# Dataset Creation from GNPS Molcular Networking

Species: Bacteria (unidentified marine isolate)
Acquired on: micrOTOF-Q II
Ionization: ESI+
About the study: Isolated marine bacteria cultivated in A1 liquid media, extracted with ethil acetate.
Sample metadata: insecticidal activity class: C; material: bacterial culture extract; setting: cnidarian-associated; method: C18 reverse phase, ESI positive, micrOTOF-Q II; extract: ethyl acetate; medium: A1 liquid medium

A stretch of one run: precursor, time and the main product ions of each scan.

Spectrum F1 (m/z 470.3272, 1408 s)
96.0408(100); 273.1908(9); 331.2041(7); 354.2501(7); 388.2770(6); 415.3279(8); 434.3030(15); 452.3102(37); 453.3141(15); 455.3117(34); 456.3204(10); 468.1987(6); 468.2972(7); 468.4187(10)

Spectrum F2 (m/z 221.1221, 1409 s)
91.0570(25); 103.0604(62); 105.0720(100); 108.0066(37); 109.0900(22); 116.0570(26); 121.0826(55); 128.0558(25); 130.0667(36); 131.0435(31); 134.1010(38); 135.0742(29); 156.0851(24); 195.1573(30)

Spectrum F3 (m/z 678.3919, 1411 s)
174.1259(10); 319.1770(7); 333.1942(11); 334.1921(7); 347.2481(100); 348.2545(12); 373.2332(7); 375.2337(7); 660.3954(5); 661.4308(6); 664.4690(6); 676.3242(6); 676.4861(7); 678.3822(58)

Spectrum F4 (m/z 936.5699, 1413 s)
106.0814(57); 313.1015(50); 347.2442(49); 371.2430(51); 385.0168(45); 387.2785(100); 390.2480(48); 407.2078(66); 535.3146(79); 550.3503(57); 589.6547(46); 655.3327(50); 920.5952(71); 921.5678(52)

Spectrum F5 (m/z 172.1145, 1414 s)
91.0502(100); 103.0506(71); 105.0673(33); 106.0591(33); 115.0560(42); 117.0686(43); 128.0431(32); 133.0066(32); 142.1174(13); 144.0797(42); 144.9985(11)

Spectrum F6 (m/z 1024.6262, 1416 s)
103.0533(3); 105.0683(43); 106.0703(8); 133.0846(3); 301.1522(3); 347.2475(3); 359.2581(3); 371.2432(3); 373.2195(5); 450.3246(4); 531.0905(3); 572.4095(3); 1008.6115(3); 1024.6180(100)

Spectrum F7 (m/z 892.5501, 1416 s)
251.1263(48); 317.2534(42); 319.2120(59); 329.2089(100); 359.2422(61); 415.3356(43); 485.3572(54); 545.3170(56); 558.3832(79); 600.3456(50); 648.2954(42); 669.2661(42); 704.5426(42); 707.4771(42)

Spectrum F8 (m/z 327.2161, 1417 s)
94.0615(7); 105.0648(11); 118.0585(11); 141.0744(5); 143.0839(4); 159.0721(5); 287.1169(5); 299.1521(6); 305.1906(4); 306.1455(4); 307.2037(10); 315.0512(5); 325.2057(5); 327.2146(100)

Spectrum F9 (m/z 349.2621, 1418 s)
103.0433(15); 105.0724(16); 110.0544(12); 115.0539(11); 144.0750(13); 146.0590(11); 260.1805(12); 265.0529(11); 292.1378(16); 320.1460(15); 331.2315(12); 333.2005(14); 342.1976(11); 347.2453(100)

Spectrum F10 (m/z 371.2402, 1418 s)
105.0657(1); 107.0803(2); 311.2940(2); 313.1593(1); 324.3270(3); 335.2813(3); 339.1924(1); 341.2022(1); 355.2268(1); 361.1712(1); 363.1295(1); 369.3741(7); 369.7191(2); 371.2422(100)

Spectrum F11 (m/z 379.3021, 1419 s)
117.0563(25); 132.0725(27); 279.1415(24); 293.6835(23); 301.1711(32); 321.1389(29); 332.1637(23); 347.2451(35); 348.1681(31); 349.1757(100); 350.1597(40); 362.0598(56); 363.2052(35); 377.2324(91)

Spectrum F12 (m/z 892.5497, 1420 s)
105.0642(54); 133.0865(29); 174.1241(33); 295.1269(30); 319.2258(30); 369.2598(56); 385.2479(37); 387.2691(100); 406.1987(52); 431.2667(29); 487.8735(31); 543.3160(31); 662.4321(33); 681.0382(31)

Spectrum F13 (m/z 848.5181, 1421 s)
105.0696(100); 106.0719(35); 137.1304(38); 147.0782(42); 299.2510(42); 300.2614(78); 347.2507(50); 371.2468(34); 372.2439(35); 417.2702(56); 528.2833(54); 832.4934(88); 833.5115(41); 848.5140(56)

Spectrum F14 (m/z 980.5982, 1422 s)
105.0684(85); 106.0692(34); 303.1753(9); 319.1822(85); 320.1785(28); 441.0602(9); 441.2828(13); 443.2644(9); 472.3039(14); 476.2804(12); 491.3105(15); 963.5437(14); 964.5724(16); 980.5881(100)

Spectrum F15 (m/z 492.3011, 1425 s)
130.0640(20); 146.0619(22); 316.1890(21); 319.1809(97); 320.1826(26); 331.2174(90); 347.2475(100); 348.2512(25); 419.1942(23); 434.2251(49); 435.2273(20); 476.2686(43); 490.2817(56); 492.2960(71)

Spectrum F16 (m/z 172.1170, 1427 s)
81.8746(6); 91.0494(35); 106.0652(32); 113.0222(31); 115.0450(16); 116.0519(27); 117.0571(78); 118.0657(100); 130.0657(49); 132.0879(24); 143.0726(37)

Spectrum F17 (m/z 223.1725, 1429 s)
93.0531(13); 103.0506(20); 115.0536(81); 116.0612(30); 117.0562(100); 118.0656(53); 129.0676(31); 130.0676(54); 132.0853(15); 143.0920(12); 144.0721(19); 156.0899(16); 157.0841(16); 158.0917(44)

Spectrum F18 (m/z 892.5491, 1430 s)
105.0670(100); 106.0691(49); 116.1590(24); 319.1781(39); 372.2467(57); 397.1819(26); 401.2894(23); 406.3012(31); 424.1713(27); 484.2188(44); 843.4089(24); 876.5223(77); 877.5355(59); 878.5463(27)

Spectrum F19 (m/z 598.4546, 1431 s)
115.0676(9); 291.2134(11); 309.2173(11); 327.1897(8); 331.2186(9); 367.2617(10); 377.1590(9); 389.3090(16); 483.2683(9); 556.3224(20); 581.4241(51); 582.4272(19); 596.3217(11); 598.4544(100)

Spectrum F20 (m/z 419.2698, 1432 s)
130.0593(9); 302.0968(11); 319.2172(9); 343.2160(23); 357.2035(7); 363.1808(8); 371.2147(22); 373.2585(29); 374.2688(13); 386.2343(30); 389.2249(9); 401.2581(100); 402.2657(17); 403.2384(12)

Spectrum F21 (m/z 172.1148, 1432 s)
91.0491(100); 94.0637(46); 103.0511(45); 107.0807(48); 115.0364(57); 116.0564(51); 117.0545(41); 118.0650(27); 125.8811(22); 126.0865(37); 130.0674(57); 130.1551(41); 142.9991(21); 144.0712(44)

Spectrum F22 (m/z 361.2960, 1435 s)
105.0343(93); 117.0558(38); 118.0614(58); 130.0647(48); 273.1771(56); 291.1498(41); 301.1671(43); 305.1653(72); 315.1686(52); 329.1837(44); 331.2088(56); 332.2098(42); 355.2122(46); 359.2359(100)

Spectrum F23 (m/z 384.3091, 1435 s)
95.0822(12); 106.0776(11); 109.0991(17); 132.1037(19); 289.1469(12); 326.2818(15); 327.2102(12); 337.2004(12); 338.3009(78); 339.3139(11); 366.2900(11); 368.3303(12); 371.2330(23); 382.3436(100)

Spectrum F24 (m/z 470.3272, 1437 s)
96.0411(100); 97.0463(8); 174.1296(2); 434.3060(6); 435.3030(4); 452.3137(10); 453.3146(4); 468.2859(3); 468.4346(4); 470.3268(55)

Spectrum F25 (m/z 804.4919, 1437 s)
105.0676(44); 106.0689(13); 121.0642(7); 147.0823(13); 309.1894(9); 363.2353(8); 373.2229(8); 403.1510(13); 683.4054(10); 684.4106(8); 787.4645(36); 788.4664(37); 789.4915(18); 804.4890(100)

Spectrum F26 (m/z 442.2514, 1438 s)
106.0663(5); 134.0983(8); 267.0916(6); 268.1318(12); 277.2097(3); 284.0918(3); 285.1040(8); 295.0846(11); 313.0963(100); 314.1004(20); 315.1796(37); 316.1828(3); 427.3025(13); 442.2522(59)

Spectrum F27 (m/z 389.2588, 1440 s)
316.1778(3); 331.2091(3); 340.1891(3); 341.2011(4); 344.1918(3); 355.2177(15); 356.2239(6); 357.2213(3); 359.2204(7); 371.2443(6); 372.2482(3); 373.2254(4); 387.2472(3); 389.2578(100)

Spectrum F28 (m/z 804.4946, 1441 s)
105.0691(69); 106.0773(15); 269.1505(4); 322.1209(4); 373.2032(11); 374.2191(10); 556.2933(4); 683.4100(6); 684.3942(11); 685.4094(4); 787.4630(32); 788.4658(50); 789.4818(18); 804.4949(100)

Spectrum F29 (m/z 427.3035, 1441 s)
95.0810(35); 105.0662(44); 132.0906(39); 299.1402(30); 315.1819(62); 356.2746(34); 364.3205(96); 365.3162(54); 373.3085(43); 389.2670(35); 412.2007(35); 413.2195(38); 425.2205(59); 425.3967(100)

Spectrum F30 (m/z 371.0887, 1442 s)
289.0107(100); 290.0135(14); 291.0068(8); 371.0885(91)
